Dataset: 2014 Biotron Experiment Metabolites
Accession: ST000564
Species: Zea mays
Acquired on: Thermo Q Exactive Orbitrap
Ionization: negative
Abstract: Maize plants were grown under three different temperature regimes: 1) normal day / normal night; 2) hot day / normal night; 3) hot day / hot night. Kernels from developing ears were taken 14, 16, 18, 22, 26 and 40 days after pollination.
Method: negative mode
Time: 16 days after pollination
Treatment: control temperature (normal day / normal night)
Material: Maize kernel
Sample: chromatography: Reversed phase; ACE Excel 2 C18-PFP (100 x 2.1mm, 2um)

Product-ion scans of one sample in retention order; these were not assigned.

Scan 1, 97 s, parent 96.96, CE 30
[78.9584,999] / [96.9598,919]

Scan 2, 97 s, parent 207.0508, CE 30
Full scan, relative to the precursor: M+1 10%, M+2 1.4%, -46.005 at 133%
[59.0131,160] / [71.0133,45] / [73.0289,421] / [78.9584,97] / [85.0289,77] / [89.0240,77] / [101.0239,214] / [131.0350,116] / [135.0302,90] / [161.0455,999] / [162.9830,238]

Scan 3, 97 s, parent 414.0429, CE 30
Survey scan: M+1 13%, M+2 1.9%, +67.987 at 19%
[78.9585,973] / [96.9694,369] / [134.0474,321] / [150.9806,47] / [192.9910,58] / [211.0011,178] / [238.9617,70] / [332.9669,49] / [346.0555,999] / [347.0614,54] / [368.0390,54]

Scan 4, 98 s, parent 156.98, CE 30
[60.9924,85] / [84.9902,370] / [88.9877,999] / [89.0240,440]

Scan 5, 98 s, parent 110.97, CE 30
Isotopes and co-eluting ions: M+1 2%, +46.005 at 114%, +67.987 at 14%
[67.0181,967] / [68.0133,806] / [68.0237,528] / [78.9584,692] / [83.0132,999] / [91.1065,482]

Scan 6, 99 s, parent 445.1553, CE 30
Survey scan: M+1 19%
[78.9584,118] / [96.9599,118] / [96.9691,47] / [102.9564,90] / [133.0506,999] / [346.0563,44] / [417.9876,86]

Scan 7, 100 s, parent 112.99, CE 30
[68.9951,999] / [84.9902,41]

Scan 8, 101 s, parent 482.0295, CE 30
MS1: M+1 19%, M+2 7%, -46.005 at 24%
[78.9584,765] / [96.9694,221] / [116.9830,69] / [134.0470,908] / [158.9251,667] / [211.0014,503] / [214.9730,72] / [228.9498,78] / [238.9615,157] / [346.0551,999] / [347.0591,134] / [349.9908,61] / [368.0383,792] / [389.9834,72]

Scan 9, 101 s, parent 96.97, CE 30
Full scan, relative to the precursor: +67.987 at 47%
[78.9585,999] / [96.9694,182]

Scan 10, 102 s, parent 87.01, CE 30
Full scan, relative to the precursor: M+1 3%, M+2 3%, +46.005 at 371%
[51.2507,18] / [59.0130,37] / [72.9924,24] / [87.0083,999]

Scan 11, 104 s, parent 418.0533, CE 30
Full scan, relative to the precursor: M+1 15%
[128.0353,91] / [143.0465,84] / [144.9453,113] / [160.0078,68] / [181.9898,72] / [207.0392,68] / [216.9306,105] / [238.0810,85] / [250.0807,112] / [253.0279,88] / [294.0713,194] / [304.0519,119] / [328.0591,999] / [350.0412,188]

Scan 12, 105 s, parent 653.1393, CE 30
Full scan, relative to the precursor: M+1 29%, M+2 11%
[78.9584,636] / [96.9694,193] / [211.0005,71] / [306.0778,67] / [346.0553,999] / [347.0598,51]

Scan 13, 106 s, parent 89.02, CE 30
[60.9924,999]

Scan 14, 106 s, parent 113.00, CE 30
[68.9951,999] / [112.9991,60]

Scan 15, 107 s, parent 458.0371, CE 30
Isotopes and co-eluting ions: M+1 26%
[78.9585,607] / [96.9694,156] / [134.0473,999] / [138.9805,79] / [192.9911,126] / [211.0012,322] / [214.9731,44] / [298.0370,99] / [310.0365,124] / [344.0230,251] / [346.0556,618] / [366.0058,128] / [368.0400,181] / [390.0198,89]

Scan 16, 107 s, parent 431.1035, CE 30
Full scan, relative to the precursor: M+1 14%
[78.9583,151] / [88.9877,999] / [89.0240,51] / [346.0558,85]

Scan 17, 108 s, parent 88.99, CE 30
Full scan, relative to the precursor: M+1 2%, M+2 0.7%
[60.9924,999] / [88.9877,579]

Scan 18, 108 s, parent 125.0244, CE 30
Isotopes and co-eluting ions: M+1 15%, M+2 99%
[69.0339,61] / [80.9934,278] / [97.0293,98] / [125.0245,999]

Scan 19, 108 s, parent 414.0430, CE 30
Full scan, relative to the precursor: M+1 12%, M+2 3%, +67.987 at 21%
[78.9585,952] / [96.9694,322] / [134.0473,269] / [150.9804,45] / [192.9908,44] / [211.0014,167] / [346.0559,999] / [347.0582,62] / [368.0380,49]

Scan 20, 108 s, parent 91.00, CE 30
[61.5742,804] / [73.6044,886] / [89.3591,999]

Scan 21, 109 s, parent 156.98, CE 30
[60.9923,82] / [84.9902,370] / [88.9877,999] / [89.0239,108]

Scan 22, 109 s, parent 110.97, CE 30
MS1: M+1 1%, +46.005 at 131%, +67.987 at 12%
[66.9939,229] / [67.0183,999] / [68.0133,213] / [68.0246,190] / [83.0133,436] / [92.1044,230] / [102.8548,204]

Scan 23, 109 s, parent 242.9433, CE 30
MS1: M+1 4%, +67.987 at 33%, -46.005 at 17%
[78.9585,92] / [146.9611,858] / [170.9216,85] / [174.9559,999]

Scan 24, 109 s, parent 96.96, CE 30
[78.9585,999] / [96.9599,698]

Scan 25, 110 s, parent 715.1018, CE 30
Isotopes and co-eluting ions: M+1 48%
[78.9585,673] / [81.9030,42] / [96.9694,162] / [211.0017,95] / [223.1414,40] / [293.9604,48] / [312.9514,53] / [346.0573,999] / [697.2290,50]

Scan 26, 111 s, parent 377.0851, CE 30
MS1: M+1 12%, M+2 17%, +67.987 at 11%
[56.9405,354] / [71.0329,363] / [78.9584,443] / [113.1113,498] / [172.9390,999] / [223.7752,399] / [240.9291,408]

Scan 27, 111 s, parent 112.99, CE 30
[68.9951,999]

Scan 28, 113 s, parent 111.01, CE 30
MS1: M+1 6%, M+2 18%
[67.0182,399] / [85.0289,26] / [111.0086,999]

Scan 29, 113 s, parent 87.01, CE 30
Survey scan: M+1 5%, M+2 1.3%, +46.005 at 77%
[50.4217,17] / [59.0130,92] / [66.3390,17] / [71.0882,19] / [73.7092,21] / [87.0083,999]

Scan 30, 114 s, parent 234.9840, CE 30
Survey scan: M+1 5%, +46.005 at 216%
[147.0043,245] / [162.9996,117] / [167.0210,62] / [190.9942,999] / [234.9841,977]
